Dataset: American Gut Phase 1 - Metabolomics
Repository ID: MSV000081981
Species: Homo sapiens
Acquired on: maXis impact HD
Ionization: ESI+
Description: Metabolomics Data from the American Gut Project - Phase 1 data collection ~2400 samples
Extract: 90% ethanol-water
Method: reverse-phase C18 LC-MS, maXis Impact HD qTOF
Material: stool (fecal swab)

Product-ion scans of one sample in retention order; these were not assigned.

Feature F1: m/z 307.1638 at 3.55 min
**> 50 %** 289.1551 150.0540 122.0571
**15–50 %** 138.0908 290.1549 164.0684 272.1209 140.1036 261.1580 262.1454 305.1485 247.1486
**≤ 15 %** 99.0499 290.1940 174.0926 136.0744 244.1349 261.1278 305.1944 217.1352 123.0826 247.1159

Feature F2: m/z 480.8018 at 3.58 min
**> 50 %** 89.0581 133.0841 177.1103
**15–50 %** 221.1364 166.0884 199.1248 243.1504 479.2468
**≤ 15 %** 188.1006 472.2890 144.0756 265.1630 155.0962 87.0417 472.7927 124.0810 80.0524 102.0659 175.0921 232.1311 210.1140 287.1783

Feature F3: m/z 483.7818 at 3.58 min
**> 50 %** 89.0587 133.0840
**15–50 %** 177.1098 221.1366 144.0751 188.1008
**≤ 15 %** 166.0886 481.2616 232.1268 210.1118 243.1494 155.0951 87.0415 178.1115 265.1599 199.1228 309.1898 472.2898 90.0607 102.0654 124.0786 254.1382

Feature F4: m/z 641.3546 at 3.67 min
**> 50 %** 321.1792
**15–50 %** 168.1001 303.1706 322.1816
**≤ 15 %** 196.0960 178.0854 150.0909 293.1872 275.1729 304.1736 641.3540 136.0748

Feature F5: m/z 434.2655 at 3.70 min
**> 50 %** 434.2674
**15–50 %** 194.1046
**≤ 15 %** 263.1751 432.2521 309.1746 415.2531 310.1781 177.1128 86.0976 323.0616 176.0916 145.0130 193.0954 291.1630 263.1020 208.1318 132.1063 188.0982 161.0635 389.1212 249.1615 264.1849

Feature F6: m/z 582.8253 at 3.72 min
**> 50 %** 582.8258
**15–50 %** 579.8451 133.0834 89.0569 580.3466 571.3297 177.1100 571.8316 144.0764 254.1423
**≤ 15 %** 232.1276 579.3165 572.3424 166.0916 188.1029 276.1553 210.1167 580.8472 87.0411 193.0481 320.1831 581.3101

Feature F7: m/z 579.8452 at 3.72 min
**> 50 %** 579.8458 133.0827 571.3304 89.0591 177.1106
**15–50 %** 571.8337 232.1256 577.8708 221.1360 166.0878 276.1551 210.1170 569.3577
**≤ 15 %** 254.1395 188.1003 568.8630 199.1246 572.3314 577.3657 87.0418 560.3438 134.0862

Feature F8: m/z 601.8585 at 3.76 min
**> 50 %** 601.8608 89.0581 133.0849 593.3483 177.1108
**15–50 %** 590.8650 87.0449 593.8516 232.1267 591.3777 199.1227 210.1141 591.8746 221.1362 144.0736 594.3524
**≤ 15 %** 103.0345 599.8763 254.1360 582.3430 599.3799 90.0646

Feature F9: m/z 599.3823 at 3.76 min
**> 50 %** 89.0588 133.0843 593.3442 590.8691
**15–50 %** 177.1108 599.3852 144.0748 103.0356 593.8494 232.1264 591.3658 221.1353 166.0893 597.3163 591.8540
**≤ 15 %** 597.8090 131.0690 199.1290 147.0644 188.0982 252.1641 287.1813

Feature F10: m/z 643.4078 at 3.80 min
**> 50 %** 89.0576 643.4067 637.3729 133.0836 634.8954 177.1069 635.3998
**15–50 %** 298.1697 144.0774 637.8745 641.3484 210.1138 102.0664 221.1365 178.1090 626.8736 276.1568 283.1724 124.0786 232.1271 636.4073 230.1488

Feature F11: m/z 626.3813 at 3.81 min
**> 50 %** 623.0317
**15–50 %** 133.0831 624.0347 89.0580 177.1105
**≤ 15 %** 221.1367 199.1229 155.0968 622.0263 243.1489 124.0791 541.0088 624.3641 265.1629 623.3474 559.0248 80.0534 131.0682 289.9418 87.0428 309.1857 247.9285

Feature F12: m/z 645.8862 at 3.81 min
**> 50 %** 645.8896 133.0844 89.0574 637.3729 643.4069
**15–50 %** 643.9093 177.1102 634.8970 254.1420 644.0118 635.3980 637.8737 638.3835 144.0753 243.1514
**≤ 15 %** 221.1289 166.0864 276.1502 135.1007 210.1108 287.1543 232.1278

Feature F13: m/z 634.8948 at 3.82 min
**> 50 %** 89.0580 133.0834
**15–50 %** 177.1122 155.0971 87.0411 633.3333 103.0363 166.0858
**≤ 15 %** 265.1589 117.0879 634.8957 188.0999 510.2290 221.1388 254.1411 631.8795 632.3393 178.1159 613.3312 417.1876 631.3846 134.0877

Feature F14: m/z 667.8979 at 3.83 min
**> 50 %** 667.9005 133.0838
**15–50 %** 89.0582 665.4235 665.9271 659.3849 177.1107 656.9080 659.8828 166.0904
**≤ 15 %** 124.0791 221.1400 657.4047 188.1039 254.1428 232.1286 666.3398 666.3936 144.0757 657.9144 265.1664 87.0415

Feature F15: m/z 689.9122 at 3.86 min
**> 50 %** 689.9109
**15–50 %** 89.0581 133.0839 687.4335 681.4036 687.9352 177.1116 678.9260 166.0867 679.4151
**≤ 15 %** 681.9128 262.1307 219.1246 210.1138 679.9436 384.1804 682.4062 175.0952 232.1214 417.7444 507.2796 518.3012

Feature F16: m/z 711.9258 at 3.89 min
**> 50 %** 711.9305
**15–50 %** 177.1113 701.4355 703.4197 709.9550 709.4554 700.9364 133.0839 89.0575 166.0852 703.9077 210.1165
**≤ 15 %** 710.3573 678.9214 331.2130 693.4344 83.0508 265.1644 117.0871 212.1402 411.1209 547.1994

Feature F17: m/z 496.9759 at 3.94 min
**> 50 %** 133.0837 89.0573 177.1114
**15–50 %** 414.3394 102.0665 146.0910 144.0747
**≤ 15 %** 221.1352 131.0645 199.1211 166.0902 494.2941 232.1286 87.0418 415.3456 265.1721 215.1286 495.3004 155.0981 210.1124 190.1187 189.0997

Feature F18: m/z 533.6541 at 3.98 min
**> 50 %** 89.0591 133.0843 177.1081
**15–50 %** 221.1354 199.1266 87.0414 144.0762 166.0879 188.1021 124.0826 131.0664 232.1289 210.1174
**≤ 15 %** 243.1484 265.1552 155.0950 254.1416 90.0592 102.0671 111.0704 225.7704 256.1442

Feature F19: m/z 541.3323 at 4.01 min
**> 50 %** 133.0839 89.0575
**15–50 %** 102.0677 215.1223 221.1344 177.1091 155.1005 210.1190 232.1314 188.1018 87.0412 146.0938 144.0747 166.0848 124.0790 219.1149
**≤ 15 %** 430.2918 113.0949 503.3031 259.1547 235.8199 501.8227

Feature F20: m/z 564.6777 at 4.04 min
**> 50 %** 133.0848 89.0573
**15–50 %** 177.1110 124.0803 199.1245 102.0666
**≤ 15 %** 221.1351 155.0975 243.1474 146.0912 175.0968 309.1914 210.1127 166.0902 87.0450 80.0530 562.3602 161.1166 484.2988 298.1744 386.2263 488.3010

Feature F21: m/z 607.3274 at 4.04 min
**> 50 %** 607.3300
**≤ 15 %** 303.1646 180.0989 133.0827 303.1378 397.2566 177.1112 241.1623 89.0589 168.1008 482.2295 302.1519 301.1516 605.3002 308.2049 442.7234 186.1300 137.0625 189.0500 86.0970 102.0663 319.1642

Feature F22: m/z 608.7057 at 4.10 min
**> 50 %** 177.1140 89.0572 133.0841 168.1000
**15–50 %** 180.0977 166.0927 303.1708 102.0668 257.1275 87.0429 556.3193 315.1284 233.1577 259.1520 186.1126 199.1248 155.0982 117.0908 134.0864 303.1320 606.3335 221.1316

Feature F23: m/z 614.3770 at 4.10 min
**> 50 %** 611.3568 133.0849
**15–50 %** 89.0577 180.1014 612.3663 221.1347 276.1568 303.1625 166.0865 117.0882 319.1678 219.1228
**≤ 15 %** 366.8923 155.0974 146.0949 442.2001 179.0431 126.0889 489.7334 124.0691 202.0639 168.1002

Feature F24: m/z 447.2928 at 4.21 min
**> 50 %** 428.3162 447.2942
**15–50 %** 429.3191 430.3302
**≤ 15 %** 128.0690 427.2467 431.3299 273.2211

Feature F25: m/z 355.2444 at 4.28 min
**> 50 %** 355.2427
**≤ 15 %** 339.1920 311.1962 295.1455 353.2445 353.7007 239.1426 353.1912 171.0778 213.1591 121.0648 265.1585 303.1326 215.1068 253.1592 196.1307 317.0827 153.1266 177.1221 194.0692 273.0209 194.0939

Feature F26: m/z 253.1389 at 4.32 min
**> 50 %** 253.1409
**≤ 15 %** 123.0546 129.0390 242.8927 230.9026 233.1205 194.0665 99.0464 201.8634 224.0783 153.0228 237.1097 104.1047 239.1566 217.1267 176.0142 150.9679 185.0934

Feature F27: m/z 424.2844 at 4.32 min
**> 50 %** 424.2829
**≤ 15 %** 387.2265 406.2712 89.0606 405.1762 405.2685 407.2907 266.0197 130.0621 196.1157 207.1027 238.9975 278.2159 375.6515 422.2604 173.1279 251.1399 421.1159 113.0938 153.0251 352.2545 109.1022

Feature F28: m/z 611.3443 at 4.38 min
**> 50 %** 168.1008 293.1825 611.3459 150.0888
**15–50 %** 275.1741 294.1893 590.3157
**≤ 15 %** 276.1776 169.1029 591.3097 465.2240 153.0860 608.3208 349.2167 107.0897 87.0428 231.1546 467.2320 466.2289 547.2653 137.1364 550.8066

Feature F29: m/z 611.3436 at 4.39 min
**> 50 %** 168.0995 293.1855 611.3462
**15–50 %** 150.0907 275.1705 233.1660
**≤ 15 %** 276.1777 294.1840 148.0743 590.3164 609.3264 169.1041 126.0907 151.0985 133.0831 565.9970 551.3122 395.1479 591.2839

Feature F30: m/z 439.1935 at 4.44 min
**> 50 %** 439.1957
**15–50 %** 319.1525 417.1625
**≤ 15 %** 379.1731 320.1526 403.1859 159.1204 433.1927 291.1576 267.2129 358.2010 136.0775 238.1524 145.0158 283.1467 142.0283 179.0798 221.1252 424.2487 80.9422 91.0548 436.7031

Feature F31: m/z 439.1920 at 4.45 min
**> 50 %** 439.1949
**15–50 %** 379.1771 437.2259 319.1488
**≤ 15 %** 80.9472 237.1474 287.1074 345.1855 332.1859 153.1252 398.1202 139.0149 233.1673 139.0403 317.1451 157.0974 89.0605 149.1281 210.1041 305.1583 81.0691 423.0325

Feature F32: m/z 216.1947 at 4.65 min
**> 50 %** 216.1963
**15–50 %** 199.1056 86.0592 111.0897

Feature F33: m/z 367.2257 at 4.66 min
**> 50 %** 267.1736 365.2026 356.1321 308.1652 249.2327 192.0363 107.0857 187.1082 132.0114 173.0959 309.1677 147.1128 287.1704 321.2198 160.0376 252.0441 365.2636
**15–50 %** 223.0979 343.1587 133.1034 171.0762 225.0780

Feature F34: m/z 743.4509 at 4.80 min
**> 50 %** 383.2177
**15–50 %** 401.2281 384.2202 385.2339
**≤ 15 %** 743.4465 363.2532 361.2365 402.2325 343.2267 344.2285 362.2385 297.2184 386.2335 345.2426

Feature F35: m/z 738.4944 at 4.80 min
**> 50 %** 361.2356
**15–50 %** 343.2278 383.2187 297.2197 315.2310 362.2402 378.2603 401.2268
**≤ 15 %** 344.2303 363.2530 345.2371 316.2303 299.2375 738.4878 560.3224 325.2146 361.1661 227.1776 379.2679 379.2871

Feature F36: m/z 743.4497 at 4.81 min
**> 50 %** 383.2190
**15–50 %** 401.2294 385.2339 384.2216
**≤ 15 %** 361.2350 743.4448 343.2241 362.2383 402.2390 344.2267

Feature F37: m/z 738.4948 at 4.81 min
**> 50 %** 361.2352 343.2242 383.2177
**15–50 %** 362.2383 297.2198 378.2621 315.2295
**≤ 15 %** 401.2358 344.2241 363.2539 464.2251 298.2281 316.2323 279.2129 325.2123 377.2479 299.2294 379.2623

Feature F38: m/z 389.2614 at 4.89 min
**> 50 %** 369.2411 387.2524
**15–50 %** 323.2365 351.2303 370.2451 389.2654 97.0630 109.0634
**≤ 15 %** 333.2207 324.2420 123.0792 199.1456 371.2502 352.2328 197.1304 133.1004 145.0990 311.1970 227.1785 185.1288 213.1614 159.1148

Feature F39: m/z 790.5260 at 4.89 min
**> 50 %** 409.2339 387.2515
**15–50 %** 388.2561 369.2398
**≤ 15 %** 404.2762 410.2406 323.2342 370.2434 351.2282 389.2612

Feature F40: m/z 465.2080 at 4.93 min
**> 50 %** 465.2107
**15–50 %** 147.1134 405.1898
**≤ 15 %** 407.2079 347.1709 463.2655 131.0018 101.0558 126.9790 381.1445 430.2918 184.0058 186.1318 449.1988 462.3564 105.0683 341.1455 171.1163 223.1423 266.1906 390.1833 437.0599

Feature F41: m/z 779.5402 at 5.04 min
**> 50 %** 389.2665 391.2812
**15–50 %** 390.2701 373.2709 392.2890 353.2484
**≤ 15 %** 413.2659 333.2038 327.2687 355.2768 356.2620 757.9645 147.1079 370.2544 109.0691 357.2637 335.2384 366.8460 759.3665 247.1612 293.1714 254.1353

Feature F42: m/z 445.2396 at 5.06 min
**> 50 %** 445.2423
**15–50 %** 429.2942 411.2900
**≤ 15 %** 430.3026 443.2642 319.1382 223.1445 169.1011 271.1748 383.2870 147.1165 253.1852 304.1583 163.1133 187.1499 427.2673 428.2893 267.1787 275.1053 393.2820 423.0470 244.1322

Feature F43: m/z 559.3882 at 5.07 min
**> 50 %** 171.1362
**≤ 15 %** 541.3560 172.1379 559.3903 133.0831 542.3647

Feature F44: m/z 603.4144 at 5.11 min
**> 50 %** 171.1364
**15–50 %** 603.4130
**≤ 15 %** 585.3849 172.1403 133.0837 89.0579

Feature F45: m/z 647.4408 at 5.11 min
**> 50 %** 171.1357
**15–50 %** 647.4406
**≤ 15 %** 629.4095 172.1397 133.0842 177.1099 89.0585

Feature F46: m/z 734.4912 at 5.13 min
**> 50 %** 734.4930 171.1359
**≤ 15 %** 133.0831 717.4683 343.1339 172.1399

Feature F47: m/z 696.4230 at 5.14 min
**> 50 %** 696.4245
**≤ 15 %** 551.3051 694.7271 573.6621 173.1402 395.2162 637.2960 274.1672 171.1397 693.7414 133.0818 370.2547 197.1399 557.2995 693.3936 694.6460 180.1024 409.1838 496.2996 681.3761 693.0638 279.1667

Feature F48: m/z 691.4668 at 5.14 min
**> 50 %** 171.1357
**15–50 %** 691.4756 391.2805
**≤ 15 %** 673.4372 355.2550 172.1394 133.0842 647.3034 689.3918 356.2792 373.2777 177.1114 674.4394

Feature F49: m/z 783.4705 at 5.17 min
**> 50 %** 783.4728
**15–50 %** 391.2845 355.2621 373.2766
**≤ 15 %** 309.2632 781.3392 392.2861 356.2667 779.5195 374.2790 172.1427 171.1366 375.2867 145.0981 337.2459 202.1644 357.2813 447.2437 135.1174 211.1467 319.2459 393.2809

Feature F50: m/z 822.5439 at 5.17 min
**> 50 %** 171.1351 822.5460
**15–50 %** 89.0607 177.1062
**≤ 15 %** 193.1178 252.7708 429.2426 646.7068 819.5258 133.0864 355.2594 433.1972 505.5448 391.2838 413.2596 565.9411 820.4709 307.1115 247.9363 818.4216 201.1664 298.1559

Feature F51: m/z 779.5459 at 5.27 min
**> 50 %** 371.2570 389.2673
**15–50 %** 325.2514 390.2709 372.2601 353.2467
**≤ 15 %** 373.2702 355.2613 326.2543 337.2507 335.2357 147.1156 307.2425 354.2493 391.2734

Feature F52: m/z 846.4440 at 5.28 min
**> 50 %** 415.2113 119.0839
**15–50 %** 437.1917 416.2135 432.2372 135.0793
**≤ 15 %** 120.0866 281.1381 433.2413 129.0527 417.2162 147.0656

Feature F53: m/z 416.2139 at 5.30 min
**> 50 %** 119.0835
**≤ 15 %** 135.0786 120.0869

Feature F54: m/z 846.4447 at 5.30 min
**> 50 %** 415.2102 119.0837
**15–50 %** 432.2391 135.0783 416.2144 437.1925
**≤ 15 %** 281.1357 433.2419 120.0877 129.0532 438.1915

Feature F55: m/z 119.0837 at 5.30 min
**> 50 %** 118.0832
**15–50 %** 119.0872

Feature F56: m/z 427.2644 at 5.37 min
**> 50 %** 285.2410
**15–50 %** 286.2442 408.2485
**≤ 15 %** 427.2600 254.2444 365.2091 409.2542 216.0630

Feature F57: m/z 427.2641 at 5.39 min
**> 50 %** 285.2393
**15–50 %** 408.2448 286.2448
**≤ 15 %** 254.2504 365.2072 216.0638

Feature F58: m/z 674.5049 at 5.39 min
**> 50 %** 674.5143
**15–50 %** 657.4821 495.2517 233.1752 359.1480 357.1518 131.0699
**≤ 15 %** 379.3023 171.1134 465.3450 230.2011 123.0395 189.1114 99.0743 672.3331 261.1031 150.0999 664.4889 362.9314 365.2520 146.0386 405.2097

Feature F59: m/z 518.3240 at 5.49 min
**> 50 %** 518.3255 184.0717
**15–50 %** 104.1045
**≤ 15 %** 86.0931 335.2619 124.9971 516.3307 105.1073

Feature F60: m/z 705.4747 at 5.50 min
**> 50 %** 357.2776 355.2622 373.2725
**15–50 %** 374.2780 337.2525 358.2793 356.2667
**≤ 15 %** 319.2397 135.1141 247.1663 375.2847 161.1290 215.1758 189.1609 249.1856 339.2657 371.1606 338.2547 225.1633 145.0958 173.1307 195.1162

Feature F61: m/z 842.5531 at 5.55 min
**> 50 %** 452.2747
**15–50 %** 311.2560 453.2784
**≤ 15 %** 434.2610 312.2610 496.2366 834.4620 839.3950 547.3395 391.2269 518.3008 487.3173 452.1573 228.9111 454.2635 516.2361 393.2187 637.9545 536.7971

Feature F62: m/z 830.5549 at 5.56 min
**> 50 %** 440.2776 299.2593
**15–50 %** 441.2871 300.2625 827.3842 422.2605 147.1143
**≤ 15 %** 826.3407 185.1239 645.3041 440.2320 452.2479 259.2423 501.3329 173.0196 579.3002 379.2155 115.9591 502.3170 283.0047 530.3231 827.9868

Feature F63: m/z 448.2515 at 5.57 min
**> 50 %** 448.2492 311.2539
**15–50 %** 132.0110 434.2744 388.2322 365.1386 280.2565
**≤ 15 %** 367.1036 437.1899 419.1698 426.1490 387.1582 131.0120 444.1459 176.1004 344.2691 189.1633 83.0824 235.1453 391.2220 120.0383 402.2391
